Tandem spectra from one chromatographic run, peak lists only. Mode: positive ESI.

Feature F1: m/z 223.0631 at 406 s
Strong (> 25 %): 124.053,207.032,191.001,137.060,85.029
Weak (≤ 25 %): 125.059,149.023,162.971,118.999,164.985,189.022,160.953,133.014,151.073,138.068,73.049,209.008,208.032,209.026,111.046,124.988,162.031

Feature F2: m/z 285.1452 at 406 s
Strong (> 25 %): 209.022,225.147,128.061,81.069,183.114,239.139,105.068,95.085
Weak (≤ 25 %): 155.079,207.036,169.097,154.080

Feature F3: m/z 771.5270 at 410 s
Strong (> 25 %): 301.213,357.274,325.216,379.264,378.264,361.239,379.193,187.142,343.224,362.234,145.099,307.212,227.176,241.195,212.151,344.231,205.148,191.125
Weak (≤ 25 %): 147.101,217.115,431.253,235.162

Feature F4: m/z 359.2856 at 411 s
Strong (> 25 %): 359.286
Weak (≤ 25 %): 135.118,162.136,121.100,161.134,341.274,95.086,147.116,277.207,107.086,203.174,217.189,106.076,216.181,248.172,259.239,122.104,109.102,176.152,163.142,133.101,93.071

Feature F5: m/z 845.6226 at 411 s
Strong (> 25 %): 357.280,453.333
Weak (≤ 25 %): 785.594,375.289,435.322,339.269,393.302

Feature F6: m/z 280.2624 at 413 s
Strong (> 25 %): 150.027,149.023,280.265
Weak (≤ 25 %): 81.071,67.057,122.032,95.085,121.029,250.249,262.256,248.990,96.089,82.074,151.027,68.060,65.040,79.056,77.040,220.178,91.054,58.075,69.072

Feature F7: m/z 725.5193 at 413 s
Strong (> 25 %): 725.514
Weak (≤ 25 %): 359.217,133.089,89.061,333.203,177.114,147.100,371.144,161.120,353.242,389.236,293.207,191.129,256.179,689.412,184.069,59.052,131.105,369.245,333.243,205.146,316.204

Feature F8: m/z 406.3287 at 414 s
Strong (> 25 %): 88.113
Weak (≤ 25 %): 353.256,335.229,402.057,388.286,370.251,318.205,180.164,353.236,133.099,242.280,89.033,88.078

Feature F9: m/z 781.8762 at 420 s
Strong (> 25 %): 781.879
Weak (≤ 25 %): 133.086,147.102,191.128,89.060,177.111,205.144,103.075,129.093,262.255,161.117,143.105,99.084,337.219,390.298,249.172,378.240,776.203,365.206,173.109,131.107,349.268

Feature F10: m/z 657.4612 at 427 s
Strong (> 25 %): 339.250,341.208
Weak (≤ 25 %): 340.252,341.244,657.470,341.264,323.199,338.232,133.084,339.751,337.229,321.226

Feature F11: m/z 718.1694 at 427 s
Strong (> 25 %): 718.167,89.061,133.083
Weak (≤ 25 %): 191.127,87.047,147.101,544.384,177.116,235.154,161.118,527.348,177.110,103.075,117.087,263.189,249.168,101.060,218.886,381.257,205.142,189.156,175.120

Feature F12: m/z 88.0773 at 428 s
Strong (> 25 %): 88.079,70.068,55.058,56.052
Weak (≤ 25 %): 73.054,54.036,53.005,72.048

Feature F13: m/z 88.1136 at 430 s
Strong (> 25 %): 56.053,70.068,88.115,53.003,73.057,55.057
Weak (≤ 25 %): 54.037,72.048,56.968,73.051,53.042

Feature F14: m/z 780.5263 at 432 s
Strong (> 25 %): 683.420,683.457,490.292,277.213,381.254,468.293,89.062,133.088,683.380,191.119
Weak (≤ 25 %): 436.212,147.100,436.238,191.106,175.092,175.135,131.112,129.086,484.266,484.309,177.107,177.121

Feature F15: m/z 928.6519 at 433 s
Strong (> 25 %): 928.650,632.430,317.180,596.405,631.424
Weak (≤ 25 %): 468.305,614.419,595.405,184.075,318.182,490.295,335.184,613.406,595.427,336.198,910.525,910.509,632.237,910.538,584.312,631.470,318.206

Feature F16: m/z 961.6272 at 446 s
Strong (> 25 %): 961.619,468.309
Weak (≤ 25 %): 494.323,184.074,450.297,476.314,597.421,104.109

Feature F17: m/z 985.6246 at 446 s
Strong (> 25 %): 985.626,518.325
Weak (≤ 25 %): 468.308,184.073,450.297,500.315,104.109,621.427,571.415,494.322,519.331

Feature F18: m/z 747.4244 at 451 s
Strong (> 25 %): 587.313,587.812
Weak (≤ 25 %): 240.100,503.184,730.270,385.273,367.196,465.223,606.281,550.255,550.328,104.109,184.074,568.340,503.210,557.770,395.185,588.317,650.434,591.383,589.687,568.357

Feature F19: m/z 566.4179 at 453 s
Strong (> 25 %): 507.249
Weak (≤ 25 %): 383.257,146.982,361.275,239.150,184.073,86.098

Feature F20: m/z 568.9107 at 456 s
Strong (> 25 %): 184.073,104.108
Weak (≤ 25 %): 551.334,185.077,125.001,550.333,86.098,105.112,166.063

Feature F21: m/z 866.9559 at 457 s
Strong (> 25 %): 568.335,184.073,544.346,568.362,701.357,866.945,622.268,598.259
Weak (≤ 25 %): 725.356,104.108,566.217,569.358,550.330,726.336,519.180,726.371,569.330,551.346,545.319,551.309,725.381,702.361

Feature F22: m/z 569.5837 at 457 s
Strong (> 25 %): 184.074,185.077,551.334,104.108
Weak (≤ 25 %): 125.001,105.112,86.099,166.064,60.084

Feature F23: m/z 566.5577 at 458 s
Strong (> 25 %): 507.247,239.149,184.075,383.252
Weak (≤ 25 %): 146.982,125.001,542.315,361.268,133.087,483.240,263.232,89.063,245.229,532.248,86.098,166.062,483.260,531.234,240.778,149.131,131.086,337.281

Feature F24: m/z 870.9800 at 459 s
Strong (> 25 %): 870.983,569.341,587.316,568.342
Weak (≤ 25 %): 184.072,550.325,104.108,570.348,587.828,503.184,551.343,568.362,568.298,185.070,853.555,573.367,567.555,249.177,806.618,185.092,186.093,263.198

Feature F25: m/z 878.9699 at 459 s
Strong (> 25 %): 568.349,878.979
Weak (≤ 25 %): 569.342,622.277,725.341,623.258,104.108,550.325,184.081,184.070,383.178,842.549,185.077,519.149,725.388,566.214,133.085,133.091,726.402,282.018,568.391,551.312

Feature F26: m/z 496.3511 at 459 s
Strong (> 25 %): 184.072,478.325,104.109,185.076,186.079
Weak (≤ 25 %): 125.001,86.098,105.113,478.364,313.257,60.084,311.256,106.117,155.010,87.100,419.247,166.063,127.004,237.219,478.780,494.739,479.295

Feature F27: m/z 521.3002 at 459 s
Strong (> 25 %): 184.074,185.077
Weak (≤ 25 %): 125.001,503.335,86.098

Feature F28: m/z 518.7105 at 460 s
Strong (> 25 %): 184.073,281.051,326.970,147.064
Weak (≤ 25 %): 104.112,265.016,125.000,341.012,265.030,73.044,250.969,415.054,281.072,248.989,415.039

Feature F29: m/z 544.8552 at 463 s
Strong (> 25 %): 184.074,104.108
Weak (≤ 25 %): 527.337,526.333,185.078,125.001,86.098,166.064,105.111,60.084

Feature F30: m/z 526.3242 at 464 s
Strong (> 25 %): 526.323,385.274
Weak (≤ 25 %): 508.283,354.280,181.024,185.134,311.233,131.084,145.100,119.085,129.071,86.098,91.055,62.062,93.071,159.117,124.999,157.103,163.015,79.055,216.064,183.117

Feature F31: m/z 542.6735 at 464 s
Strong (> 25 %): 184.073,483.265,483.234
Weak (≤ 25 %): 86.104,146.979

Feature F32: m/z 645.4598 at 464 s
Strong (> 25 %): 544.342
Weak (≤ 25 %): 184.074,526.332,104.108

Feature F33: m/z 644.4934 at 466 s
Strong (> 25 %): 644.490,459.281,184.074,125.002
Weak (≤ 25 %): 133.087,89.061,166.063,177.111,371.229,177.117,309.200,221.135,184.937,104.106,185.847,161.127,627.458,86.098

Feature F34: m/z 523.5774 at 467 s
Strong (> 25 %): 184.074,186.078,505.340,185.076,104.108
Weak (≤ 25 %): 338.276,105.111,187.082,125.000,86.098,106.113,127.004,340.282,87.102,446.266,505.275,60.083,339.285,337.278,167.067,126.003,166.064

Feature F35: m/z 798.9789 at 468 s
Strong (> 25 %): 798.979
Weak (≤ 25 %): 539.316,104.106,520.332,502.340,455.185,502.300,184.072,319.193,539.823,502.319,682.264,509.757,638.233,198.089,240.100,559.289,558.311,540.225,86.093,456.196,456.173

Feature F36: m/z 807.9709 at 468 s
Strong (> 25 %): 520.339,807.962,521.338,184.074,502.333
Weak (≤ 25 %): 522.356,679.359,104.108,576.276,576.246,677.376,574.252,521.364,517.185,577.258,680.367,678.379,575.248,366.341,521.715,519.710,503.349

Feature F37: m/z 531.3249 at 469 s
Strong (> 25 %): 483.248,520.337,184.073,531.333,502.341,104.108
Weak (≤ 25 %): 522.324,502.317,486.286,481.202,337.281,480.173,479.200,166.062,146.982,472.262,107.089,304.007,303.216,124.999,221.010,86.098

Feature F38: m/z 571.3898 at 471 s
Strong (> 25 %): 184.075,553.352,104.109
Weak (≤ 25 %): 185.078,125.001,86.099,105.112,166.064

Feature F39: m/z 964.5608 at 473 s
Strong (> 25 %): 482.326
Weak (≤ 25 %): 506.237,505.237,464.314,184.074,481.235,482.242,311.240,946.443,964.547

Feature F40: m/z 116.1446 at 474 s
Strong (> 25 %): 74.099,116.146,58.068
Weak (≤ 25 %): 72.084,86.099,60.084,74.902,74.955,75.093

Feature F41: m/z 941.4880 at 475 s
Strong (> 25 %): 361.274,941.492,483.244,465.240,287.238
Weak (≤ 25 %): 311.239,269.226,482.239,593.339,385.273,481.234,592.338,459.251,293.227,441.241,923.484,173.020,533.265,203.179,482.338,478.286,213.164

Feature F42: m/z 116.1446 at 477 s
Strong (> 25 %): 74.099,116.146
Weak (≤ 25 %): 58.068,72.083,74.944,74.889

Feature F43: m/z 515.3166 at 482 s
Strong (> 25 %): 515.311,240.100
Weak (≤ 25 %): 313.273,104.111,162.949,485.783,478.331,431.184,184.077,86.099,478.250,359.184,286.939,486.283,125.003,295.188,316.947,419.192,203.046,478.264,181.027,242.917

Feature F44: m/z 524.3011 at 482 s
Strong (> 25 %): 184.076,524.299,496.236,478.328,496.341,282.007,240.099,296.025,479.335
Weak (≤ 25 %): 313.274,104.109,493.185,86.100,324.046,496.378,125.000,239.995,256.026,223.997,419.253,254.954,236.943

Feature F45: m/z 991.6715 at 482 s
Strong (> 25 %): 991.665,496.337,184.074
Weak (≤ 25 %): 478.329,510.356,988.543,679.404

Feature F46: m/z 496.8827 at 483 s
Strong (> 25 %): 184.073,185.076
Weak (≤ 25 %): 125.000,86.098,479.334,478.327,166.063

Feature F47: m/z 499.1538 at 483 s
Strong (> 25 %): 184.073,186.078,185.076
Weak (≤ 25 %): 187.081,125.000,86.098,481.338,127.004,87.100

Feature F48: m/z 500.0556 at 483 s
Strong (> 25 %): 186.078,184.073,185.076,187.081
Weak (≤ 25 %): 188.083,125.000,86.098,127.004,317.275,126.023,87.101,482.324,61.083,60.085,184.864

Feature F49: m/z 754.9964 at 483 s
Strong (> 25 %): 518.322,184.074,496.341,459.249
Weak (≤ 25 %): 519.325,313.275,497.342,146.982,754.996,478.330,460.251

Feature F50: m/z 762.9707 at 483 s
Strong (> 25 %): 762.977,515.312
Weak (≤ 25 %): 515.814,240.102,658.278,313.272,614.262,184.073,104.109,478.256,606.859,485.777,431.179,478.344,478.319,346.017,359.174,733.460,534.295,555.182,496.330,198.088

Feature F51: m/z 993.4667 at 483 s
Strong (> 25 %): 497.344,496.341,498.347,184.073
Weak (≤ 25 %): 185.077,186.078,479.333,478.330,990.539,480.334,511.358

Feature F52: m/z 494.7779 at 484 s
Strong (> 25 %): 337.273,263.238,155.013,417.244,245.231,184.075
Weak (≤ 25 %): 98.986,95.087,161.135,81.073,163.151,173.021,475.149,109.108,151.151,147.121,293.111,149.135,67.057,137.137,123.120,107.085

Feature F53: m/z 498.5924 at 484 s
Strong (> 25 %): 184.076,185.079,186.080
Weak (≤ 25 %): 125.003,480.338,86.100

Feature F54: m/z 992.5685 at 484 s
Strong (> 25 %): 496.340,497.344,184.075
Weak (≤ 25 %): 185.079,478.332,479.335,989.538,680.400,511.356

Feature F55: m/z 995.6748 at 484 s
Strong (> 25 %): 995.681
Weak (≤ 25 %): 184.076,497.342,498.347,499.350,496.340,185.079,992.671,500.352,186.079,479.332,478.327,480.332,992.523

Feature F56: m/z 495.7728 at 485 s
Strong (> 25 %): 184.074
Weak (≤ 25 %): 125.001,478.332,86.099,166.064,313.275

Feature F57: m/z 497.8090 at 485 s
Strong (> 25 %): 184.075,185.079
Weak (≤ 25 %): 125.002,186.080,86.099,479.335

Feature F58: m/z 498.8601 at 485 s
Strong (> 25 %): 184.075,186.079,185.077
Weak (≤ 25 %): 125.001,86.098,480.335,481.334,187.082,127.005,87.102

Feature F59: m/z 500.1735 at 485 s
Strong (> 25 %): 186.079,184.074,185.078,187.084
Weak (≤ 25 %): 188.083,127.006,482.334,125.002,86.100,87.102,60.084,314.285,315.281,482.355,481.345,188.103,187.980,184.117

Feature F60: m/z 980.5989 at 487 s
Strong (> 25 %): 496.342
Weak (≤ 25 %): 546.353,184.075,522.357,545.343,478.333,980.588,544.338,486.273

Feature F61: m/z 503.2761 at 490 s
Strong (> 25 %): 184.075,125.002,166.065
Weak (≤ 25 %): 104.109,281.056,313.272,163.018

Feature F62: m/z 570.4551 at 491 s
Strong (> 25 %): 371.229,570.454,133.088
Weak (≤ 25 %): 89.063,177.114,327.208,221.137,265.177,283.174,184.080,372.865,553.456,553.474,497.335

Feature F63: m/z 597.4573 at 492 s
Strong (> 25 %): 496.339,184.073
Weak (≤ 25 %): 478.328,104.106

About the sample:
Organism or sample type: Homo sapiens
Mass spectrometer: Q-Tof Premier
Study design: Serum metabolomics of human samples analysed by LC-MS on a Q-Tof Premier.
Material: serum
Method: Q-Tof Premier
Study: serum metabolomics
Keywords: serum, metabolomics
